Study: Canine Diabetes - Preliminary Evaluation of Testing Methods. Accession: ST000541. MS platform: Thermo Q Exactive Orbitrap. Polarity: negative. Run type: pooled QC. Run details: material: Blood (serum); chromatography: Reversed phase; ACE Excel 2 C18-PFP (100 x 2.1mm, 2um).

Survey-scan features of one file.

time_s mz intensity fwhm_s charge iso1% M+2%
649 367.1583 1.6e7 5 1 22 4
649 273.1707 4.8e6 2 1 15 2
652 359.1712 4.6e6 2 1 20 3
652 106.0409 1.8e6 9 1 6 1
653 156.0667 5.5e7 2 1 7 1
653 230.1396 3.3e7 2 1 13 1
653 298.1270 3.8e6 3 1 14 2
653 483.2687 1.4e6 2 1 25 5
653 273.1707 3.5e6 2 1 16 2
657 329.2333 5.6e6 2 1 20 3
659 229.1444 3.6e6 2 1 13 1
660 373.1866 2.1e6 2 1 21 4
661 239.0925 1.3e7 2 1 13 2
661 370.1772 1.6e6 5 - - -
661 369.1739 7.2e6 5 - - -
664 329.2332 5.6e6 2 1 20 3
665 241.1445 1.8e6 2 1 15 2
666 373.1865 3.3e6 4 1 21 3
673 169.0870 1.4e6 3 1 10 -
674 287.1863 3.7e6 2 1 16 2
675 213.0152 9.1e5 7 1 7 2
678 373.1865 1.7e6 2 1 20 3
678 448.3067 2.4e6 2 1 29 5
679 187.1339 1.4e6 2 1 10 -
680 459.2599 2.0e6 2 1 26 5
684 387.2022 3.6e6 3 1 21 4
685 332.1113 4.3e6 3 1 17 3
685 190.0508 1.2e8 2 1 11 1
685 264.1238 8.0e7 2 1 15 2
685 529.2551 7.9e6 2 1 31 6
685 551.2370 2.8e6 2 1 30 7
686 147.0451 2.9e6 2 1 9 -
686 590.2480 1.3e6 2 1 38 7
686 568.2660 5.1e6 2 1 34 8
687 448.3067 1.6e6 2 1 28 6
687 303.1348 6.6e7 2 1 18 2
687 607.2770 1.2e7 2 1 38 8
687 629.2589 3.0e6 2 1 36 8
687 229.0616 5.1e7 2 1 13 1
687 142.0659 8.9e5 2 1 9 -
